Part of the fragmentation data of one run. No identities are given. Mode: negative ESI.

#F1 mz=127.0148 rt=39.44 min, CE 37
126.9050  100

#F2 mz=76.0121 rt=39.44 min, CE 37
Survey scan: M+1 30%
76.0120  100
72.8093  15
55.6552  11
51.0040  10

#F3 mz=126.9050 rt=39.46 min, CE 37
126.9051  100

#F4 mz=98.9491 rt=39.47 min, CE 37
98.9489  100
72.0264  4
82.9543  3
84.8791  2

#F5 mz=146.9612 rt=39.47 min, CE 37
129.7704  100
109.5975  92
68.0124  84
53.0434  67
60.6353  66

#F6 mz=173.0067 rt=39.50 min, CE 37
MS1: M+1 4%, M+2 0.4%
75.0087  100
154.9475  49

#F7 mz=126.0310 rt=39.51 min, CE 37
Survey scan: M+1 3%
71.6855  100
126.0306  44
88.0446  27
105.2953  22
121.7662  22
91.2478  21
66.2167  21

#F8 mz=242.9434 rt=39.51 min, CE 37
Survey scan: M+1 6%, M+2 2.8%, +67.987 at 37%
174.9562  100
146.9618  69
118.9668  12
91.6078  10
83.2385  9
66.5030  8
72.3887  8
119.6675  7
53.7268  7

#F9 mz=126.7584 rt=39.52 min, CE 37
126.9051  100

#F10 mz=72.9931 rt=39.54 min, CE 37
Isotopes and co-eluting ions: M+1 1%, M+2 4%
67.1406  100

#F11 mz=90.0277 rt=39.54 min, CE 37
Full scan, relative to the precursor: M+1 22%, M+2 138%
90.0280  100
77.9091  72
74.6250  64
62.5692  63
50.0706  60
71.1516  58

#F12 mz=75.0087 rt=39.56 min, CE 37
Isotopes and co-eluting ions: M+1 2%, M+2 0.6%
75.0088  100
72.9931  7
72.9145  1

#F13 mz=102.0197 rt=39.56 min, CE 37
85.2926  100
70.7296  98
78.3683  92

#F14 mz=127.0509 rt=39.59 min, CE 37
126.9049  100

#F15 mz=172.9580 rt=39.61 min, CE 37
75.0088  100
154.9474  36
172.9582  4

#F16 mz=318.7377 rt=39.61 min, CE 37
318.7374  100
126.9046  9
265.8677  6
249.3153  6
153.8568  5
51.0378  5
50.9891  5

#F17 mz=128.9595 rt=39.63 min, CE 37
75.2318  100
58.6048  90
93.8911  88
100.4869  87
69.5390  80
70.2561  79

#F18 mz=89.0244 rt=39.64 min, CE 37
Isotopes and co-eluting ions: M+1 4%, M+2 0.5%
89.0245  100
71.0137  2
82.1509  1
66.8498  1
57.7559  1

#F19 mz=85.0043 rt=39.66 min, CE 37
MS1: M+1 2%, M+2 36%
85.0045  100
72.1484  11
78.5428  7
66.7081  5

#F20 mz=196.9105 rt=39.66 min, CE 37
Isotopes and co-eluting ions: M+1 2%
126.9051  100
196.9109  24
72.6120  7
70.9648  6
89.7860  5
121.7123  5
50.7026  5
52.7964  5

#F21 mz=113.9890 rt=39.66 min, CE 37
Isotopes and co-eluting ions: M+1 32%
83.7014  100
55.4168  94
89.0362  87
62.8518  85
87.6992  82
111.5059  74

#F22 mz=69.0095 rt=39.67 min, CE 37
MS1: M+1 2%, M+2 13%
69.0094  100
68.9958  13

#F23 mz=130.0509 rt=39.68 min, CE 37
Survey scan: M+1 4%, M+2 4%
103.5116  100
58.5181  96
60.2298  93

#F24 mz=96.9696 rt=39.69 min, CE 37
78.9591  100
72.1243  28

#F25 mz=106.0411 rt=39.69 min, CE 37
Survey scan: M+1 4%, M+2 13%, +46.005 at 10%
106.0413  100
66.5102  18
79.7745  18

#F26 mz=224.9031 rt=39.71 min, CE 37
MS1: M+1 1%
126.9052  100
224.9033  3

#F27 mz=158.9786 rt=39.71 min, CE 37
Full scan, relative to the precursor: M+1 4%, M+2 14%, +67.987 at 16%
130.9839  100
102.9887  36
74.1026  27
61.0870  26

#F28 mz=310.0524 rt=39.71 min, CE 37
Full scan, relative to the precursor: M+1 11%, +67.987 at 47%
102.0562  100
170.0435  77
103.1323  52
263.2260  48
54.9966  45
97.0715  45
161.0079  44
180.2072  43

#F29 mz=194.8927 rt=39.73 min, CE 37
126.9051  100
194.8928  4

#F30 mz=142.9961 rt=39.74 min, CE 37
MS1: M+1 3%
75.0088  100
72.5425  7
61.7347  6
55.8914  6
51.5264  5

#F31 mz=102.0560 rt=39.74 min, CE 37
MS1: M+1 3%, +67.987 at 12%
102.0561  100
75.8185  69

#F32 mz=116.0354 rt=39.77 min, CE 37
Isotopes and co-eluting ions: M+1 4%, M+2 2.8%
89.0147  100
116.0344  51
89.0990  38

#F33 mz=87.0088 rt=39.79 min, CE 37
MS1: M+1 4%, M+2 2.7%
70.9486  100
59.2378  23
77.6584  15
74.3366  14

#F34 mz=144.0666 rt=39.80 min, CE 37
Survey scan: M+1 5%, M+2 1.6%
58.0296  100
101.5931  52
64.8856  49
50.2452  47
51.5612  44
130.3423  43

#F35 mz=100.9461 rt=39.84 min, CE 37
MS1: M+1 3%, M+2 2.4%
100.9461  100
66.4369  9
94.2039  9
72.8317  7

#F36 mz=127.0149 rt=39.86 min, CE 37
126.9052  100

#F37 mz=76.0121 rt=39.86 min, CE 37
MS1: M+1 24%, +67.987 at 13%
76.0122  100
72.8069  21
54.5338  15
52.9217  13
55.9322  12
54.8319  12

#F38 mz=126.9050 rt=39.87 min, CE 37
126.9052  100

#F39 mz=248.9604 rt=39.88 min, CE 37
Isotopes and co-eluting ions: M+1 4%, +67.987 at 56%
112.9858  100
98.9492  14
129.6348  14
79.8057  13
81.1297  13
122.3194  12
91.1436  12
70.0817  12

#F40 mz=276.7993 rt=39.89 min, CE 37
126.9051  100
276.7997  88

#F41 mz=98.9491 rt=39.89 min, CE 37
98.9491  100
72.0261  4
82.9543  3
72.9633  2

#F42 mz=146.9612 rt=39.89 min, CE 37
52.3812  100
87.4592  96
133.9490  96
117.1420  86
64.0508  85
91.7357  82
50.6014  76

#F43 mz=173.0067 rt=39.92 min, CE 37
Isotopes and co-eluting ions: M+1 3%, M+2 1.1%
75.0087  100
154.9477  32

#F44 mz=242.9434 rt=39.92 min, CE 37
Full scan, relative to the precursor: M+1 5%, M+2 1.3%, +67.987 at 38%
174.9563  100
146.9620  44
118.9665  10
94.1100  6
214.7646  6
70.8823  5
150.0830  5
75.9460  5

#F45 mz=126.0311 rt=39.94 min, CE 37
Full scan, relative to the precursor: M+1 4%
71.5194  100
126.0313  29
104.6502  28
115.7757  23
81.6407  22
97.8091  22
52.1598  21
91.4086  21
69.4853  21
72.7986  19

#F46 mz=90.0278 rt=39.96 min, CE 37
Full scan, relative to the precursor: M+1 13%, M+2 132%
90.0279  100
51.9819  50
73.8809  46
73.0764  43

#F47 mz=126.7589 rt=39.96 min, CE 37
126.9051  100

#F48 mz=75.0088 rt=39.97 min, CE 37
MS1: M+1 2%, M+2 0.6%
75.0087  100
72.9930  7
72.9123  1

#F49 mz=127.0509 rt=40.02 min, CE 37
126.9052  100

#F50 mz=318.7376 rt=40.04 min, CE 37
318.7376  100
126.9056  15
265.8539  6
64.0212  5

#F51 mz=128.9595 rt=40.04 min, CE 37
53.9262  100
110.1174  95
85.0297  92
104.0333  92
73.9248  91
112.8877  90
78.9762  89
73.0772  89
71.9107  87
74.9819  86
57.0285  85
117.0588  84
83.0916  81
119.0969  77
86.9936  76
51.9579  75
97.0240  74
60.9581  69

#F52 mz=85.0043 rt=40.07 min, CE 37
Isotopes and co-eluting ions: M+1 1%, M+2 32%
85.0043  100
72.1479  10
66.6751  5
67.4097  5
58.2508  5
62.1646  5
57.9931  5

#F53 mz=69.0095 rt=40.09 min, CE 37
69.0094  100
61.3362  10
64.1466  9
61.8732  8

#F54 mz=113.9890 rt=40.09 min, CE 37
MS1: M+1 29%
56.1130  100
58.1605  81
93.2058  79
108.0975  75
66.5723  74

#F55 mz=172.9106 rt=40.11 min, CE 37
75.0087  100
154.9473  36

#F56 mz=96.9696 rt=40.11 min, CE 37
78.9590  100
62.8138  11
72.0597  10
58.1258  9
52.4274  9

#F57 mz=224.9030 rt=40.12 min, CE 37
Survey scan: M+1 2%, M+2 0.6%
126.9050  100
224.9035  3

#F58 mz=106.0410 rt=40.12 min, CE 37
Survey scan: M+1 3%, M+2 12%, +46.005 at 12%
106.0408  100
74.2943  17
85.4602  15
78.3688  13
69.8765  12
97.2065  11
57.0579  10

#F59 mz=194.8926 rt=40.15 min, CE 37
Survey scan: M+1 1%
126.9051  100
194.8929  6

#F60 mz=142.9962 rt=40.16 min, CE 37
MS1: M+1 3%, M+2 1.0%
75.0088  100
114.9809  4
72.9870  4

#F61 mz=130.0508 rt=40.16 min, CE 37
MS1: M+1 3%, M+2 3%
68.1710  100
113.2551  96
53.3559  94

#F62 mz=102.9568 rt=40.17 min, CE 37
62.6091  100
57.6623  90
57.0342  86
55.4725  79

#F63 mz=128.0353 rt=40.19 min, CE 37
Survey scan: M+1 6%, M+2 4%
128.0356  100
72.2222  12
64.8204  7
63.0329  7
108.6509  6
61.7691  6
57.8109  6
59.7122  6

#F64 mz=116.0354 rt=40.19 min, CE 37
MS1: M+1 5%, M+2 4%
116.0343  100
113.6835  95
51.7601  87
92.6603  86
71.7409  86
103.2412  75

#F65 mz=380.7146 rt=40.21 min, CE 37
126.9049  100
380.7164  3
255.3714  2
133.1654  2
86.1268  2

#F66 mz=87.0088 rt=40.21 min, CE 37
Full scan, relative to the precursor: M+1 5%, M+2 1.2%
74.5178  100
73.8914  88

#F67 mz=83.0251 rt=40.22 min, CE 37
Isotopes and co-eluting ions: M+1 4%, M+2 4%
83.0253  100
72.0653  21
58.5637  10
65.3343  10
74.6196  10
80.0896  10

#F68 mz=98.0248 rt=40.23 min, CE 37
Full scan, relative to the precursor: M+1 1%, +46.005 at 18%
55.8382  100
66.7840  87
62.1446  80

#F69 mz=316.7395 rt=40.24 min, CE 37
316.7397  100
126.9051  26
112.9856  16
138.9725  2

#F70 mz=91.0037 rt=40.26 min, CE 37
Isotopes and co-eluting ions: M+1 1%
72.1502  100
63.9774  70
77.3717  70
62.8170  66

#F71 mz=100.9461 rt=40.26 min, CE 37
100.9462  100
72.7495  10
54.7114  7
75.3009  6
56.6057  6

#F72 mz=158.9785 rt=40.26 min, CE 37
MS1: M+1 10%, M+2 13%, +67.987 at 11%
130.9836  100
102.9883  30
79.6728  17
51.8229  14
115.3469  14
87.3091  14
56.2754  12
124.0281  12

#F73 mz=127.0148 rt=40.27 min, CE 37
126.9052  100

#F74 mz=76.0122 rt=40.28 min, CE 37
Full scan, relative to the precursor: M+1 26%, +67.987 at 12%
76.0121  100
59.2265  17
66.8570  15

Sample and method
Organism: Mus musculus
MS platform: Thermo Q Exactive Plus Orbitrap
Sample: genotype: GLS2 knockout; treatment: 5 mM glutamine resupply after glutamine-free medium; time: 60 min after glutamine; material: primary hepatocytes; chromatography: Other; HILICpak VT50 2D column (150 mm x 2.0 mm, 5 µm particle size, Shodex, Japan)
Data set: GLS2KO vs WT mouse hepatocytes
